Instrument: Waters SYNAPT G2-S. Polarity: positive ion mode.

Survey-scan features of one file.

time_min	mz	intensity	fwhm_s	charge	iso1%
19.59	496.7162	1.8e2	28	-	-
19.59	393.8132	1.7e2	39	-	-
19.67	402.8006	4.5e2	28	-	-
19.67	370.0523	3.4e2	151	-	-
19.67	224.9085	3.0e2	24	-	-
19.67	507.7751	2.8e2	64	-	-
19.67	424.7838	2.6e2	48	-	-
19.67	471.7617	2.4e2	72	-	-
19.67	449.7743	1.8e2	51	-	-
19.72	345.8515	6.3e2	59	-	-
19.72	553.7427	2.2e2	15	-	-
19.72	304.8890	2.1e2	31	-	-
19.72	325.8599	1.7e2	33	-	-
19.78	309.8610	6.7e2	36	-	-
19.78	295.8359	5.4e2	123	-	-
19.78	469.7901	5.1e2	39	-	-
19.78	345.8567	4.7e2	103	-	-
19.78	367.8220	4.5e2	20	-	-
19.78	419.7726	3.1e2	36	-	-
19.78	503.7666	2.4e2	28	-	-
19.78	262.9204	1.8e2	28	-	-
19.86	220.9340	1.4e3	135	-	-
19.86	282.9028	4.8e2	31	-	-
19.86	331.8473	3.7e2	49	-	-
19.86	387.8062	3.7e2	39	-	-
19.86	289.8602	3.7e2	36	-	-
19.86	314.8787	3.2e2	33	-	-
19.86	395.7923	3.1e2	24	-	-
19.86	315.8577	2.7e2	44	-	-
19.86	470.7858	2.3e2	41	-	-
19.86	496.3316	2.1e2	39	-	-
19.86	400.8001	1.8e2	56	-	-
19.92	335.8625	1.1e3	24	-	-
19.92	318.8569	5.3e2	67	-	-
19.92	527.1591	4.2e2	31	-	-
19.92	314.8453	3.3e2	123	-	-
19.92	172.8612	2.7e2	16	-	-
19.92	425.8317	2.7e2	75	-	-
19.92	425.7902	2.3e2	56	-	-
19.99	469.7974	3.6e2	52	-	-
19.99	391.8153	3.4e2	67	-	-
19.99	383.8121	2.9e2	31	-	-
19.99	363.8249	2.8e2	72	-	-
19.99	411.7895	2.8e2	44	-	-
19.99	329.8751	2.1e2	39	-	-
19.99	302.8476	1.9e2	28	-	-
19.99	491.7742	1.6e2	31	-	-
20.05	308.8693	7.0e2	103	-	-
20.05	319.8527	3.6e2	39	-	-
20.05	334.8159	3.1e2	36	-	-
20.05	281.8611	2.7e2	31	-	-
20.05	427.7721	1.9e2	31	-	-
20.05	483.7249	1.5e2	20	-	-
20.13	365.1101	4.6e2	35	-	-
20.13	456.7675	3.0e2	48	-	-
20.13	395.8276	2.4e2	28	-	-
20.13	551.7100	1.7e2	24	-	-
20.19	477.7785	3.2e2	128	-	-
20.19	320.8614	3.1e2	59	-	-
20.19	269.8718	2.8e2	131	-	-
20.19	418.8778	2.7e2	211	-	-
20.19	507.7468	2.6e2	28	-	-
20.19	353.8564	2.4e2	28	-	-
20.19	689.2057	2.0e2	64	-	-
20.19	554.7529	2.0e2	49	-	-
20.19	315.8766	1.9e2	31	-	-
20.19	438.8263	1.7e2	31	-	-
20.19	446.8115	1.7e2	33	-	-
20.19	433.7919	1.6e2	48	-	-
20.24	240.8809	7.1e2	36	-	-
20.24	369.8384	6.4e2	24	-	-
20.24	248.8826	3.4e2	36	-	-
20.24	269.9050	3.1e2	28	-	-
20.24	496.3417	3.1e2	33	-	-
20.24	445.8071	3.0e2	33	-	-
20.24	319.8179	2.9e2	75	-	-
20.24	467.7910	2.7e2	131	-	-
20.24	373.8092	2.4e2	52	-	-
20.24	431.7714	2.1e2	28	-	-
20.32	546.7306	4.1e2	20	-	-
20.32	412.7925	3.5e2	80	-	-
20.32	264.8605	3.4e2	24	-	-
20.32	409.7965	3.1e2	48	-	-
20.32	385.8004	2.9e2	52	-	-
20.32	527.1507	2.5e2	52	-	-
20.32	489.7384	2.1e2	64	-	-
20.32	252.8770	1.9e2	31	-	-
20.32	470.7604	1.8e2	48	-	-
20.32	363.8137	1.8e2	16	-	-
20.38	399.8012	7.7e2	103	-	-
20.38	295.8720	4.9e2	60	-	-
20.38	470.7972	4.1e2	39	-	-
20.38	348.0637	3.6e2	33	-	-
20.38	262.8652	2.7e2	36	-	-
20.38	316.8701	2.6e2	28	-	-
20.38	297.8748	2.5e2	59	-	-
20.38	377.8084	2.0e2	64	-	-
20.46	319.8491	4.5e2	148	-	-
20.46	552.7457	4.2e2	60	-	-
20.46	419.7743	3.9e2	23	-	-
20.46	375.8115	3.5e2	52	-	-
20.46	314.8750	3.4e2	36	-	-
20.46	401.7990	3.2e2	80	-	-
20.46	305.8627	3.1e2	100	-	-
20.46	353.8297	3.1e2	60	-	-
20.46	497.1137	3.0e2	36	-	-
20.46	377.8500	2.9e2	20	-	-
20.46	355.0704	2.9e2	21	-	-
20.46	364.1195	2.6e2	20	-	-
20.46	365.8295	2.1e2	41	-	-
20.46	356.8049	2.1e2	31	-	-
20.52	337.8597	6.2e2	24	-	-
20.52	348.0733	5.5e2	60	-	-
20.52	350.8889	4.7e2	31	-	-
20.52	363.8174	3.2e2	31	-	-
20.52	218.8675	3.2e2	28	-	-
20.52	408.8278	3.1e2	198	-	-
20.52	474.7697	2.8e2	107	-	-
20.52	367.8020	2.8e2	39	-	-
20.52	323.8289	2.7e2	20	-	-
20.52	370.0472	2.6e2	48	-	-
20.52	429.8025	2.5e2	28	-	-
20.59	369.8302	8.3e2	56	1	41
20.59	335.8685	3.5e2	43	-	-
20.59	408.8214	3.5e2	56	-	-
20.59	462.2670	3.0e2	92	-	-
20.59	400.7986	3.0e2	31	-	-
20.59	469.7601	2.2e2	24	-	-
20.59	427.7654	2.0e2	28	-	-
20.59	459.7636	1.9e2	16	-	-
20.65	347.8201	5.9e2	44	-	-
20.65	309.8632	5.6e2	51	-	-
20.65	362.9266	4.8e2	28	-	-
20.65	282.9068	4.3e2	41	-	-
20.65	397.8291	4.1e2	79	-	-
20.65	407.8151	3.3e2	36	-	-
20.65	418.7785	3.3e2	31	-	-
20.65	339.8379	3.2e2	39	-	-
20.65	310.8671	2.9e2	67	-	-
20.65	301.8510	2.6e2	51	-	-
20.65	664.1656	2.5e2	95	-	-
20.65	553.7436	1.7e2	36	-	-
20.71	257.8868	4.7e2	28	-	-
20.71	135.0028	4.4e2	80	-	-
20.71	258.8865	4.1e2	71	-	-
20.71	387.8358	3.5e2	36	-	-
20.71	130.0502	3.2e2	39	-	-
20.71	339.8257	3.0e2	33	-	-
20.71	264.8984	2.9e2	28	-	-
20.71	149.9071	2.8e2	28	-	-
20.71	302.8514	2.7e2	36	-	-
20.71	427.7931	2.4e2	28	-	-
20.71	359.8372	2.3e2	28	-	-
20.71	246.8597	2.2e2	44	-	-
20.71	217.8573	2.0e2	64	-	-
20.79	385.8445	7.5e2	33	-	-
20.79	360.8844	6.9e2	95	-	-
20.79	136.0618	6.7e2	112	-	-
20.79	363.8624	6.4e2	52	-	-
20.79	402.8128	5.6e2	36	-	-
20.79	447.8087	5.0e2	52	-	-
20.79	314.8453	3.5e2	112	-	-
20.79	280.8665	3.4e2	56	-	-
20.79	316.8645	2.5e2	28	-	-
20.79	382.8325	2.2e2	39	-	-
20.84	301.8449	5.7e2	28	-	-
20.84	368.8323	4.8e2	84	-	-
20.84	309.9363	4.6e2	120	-	-
20.84	267.8724	4.4e2	48	-	-
20.84	367.8221	3.6e2	84	-	-
20.84	296.9088	3.0e2	67	-	-
20.84	370.8388	2.7e2	33	-	-
20.84	347.8420	2.7e2	60	-	-
20.84	539.7436	2.4e2	31	-	-
20.84	394.8211	2.3e2	48	-	-
20.84	235.8750	2.2e2	21	-	-
20.84	613.1532	2.0e2	36	-	-
20.92	295.8396	4.2e2	48	-	-
20.92	340.8424	3.8e2	100	-	-
20.92	286.8798	3.3e2	99	-	-
20.92	664.1737	2.7e2	72	-	-
20.92	507.7786	2.6e2	48	-	-
20.92	385.8054	2.5e2	36	-	-
20.92	413.7993	2.0e2	51	-	-
20.92	339.8009	2.0e2	24	-	-
20.92	398.7992	2.0e2	24	-	-
20.92	400.8338	1.5e2	28	-	-
20.98	392.8147	8.2e2	63	-	-
20.98	347.8526	6.6e2	77	-	-
20.98	241.8839	6.0e2	36	-	-
20.98	386.8427	5.1e2	95	-	-
20.98	325.8313	3.8e2	80	-	-
20.98	291.8580	3.8e2	167	-	-
20.98	527.1565	3.1e2	56	-	-
20.98	470.7918	3.0e2	72	-	-
20.98	307.0823	2.9e2	48	-	-
20.98	391.8099	2.9e2	41	-	-
20.98	422.8542	2.7e2	56	-	-
20.98	352.8320	2.5e2	56	-	-
20.98	349.8162	2.5e2	20	-	-
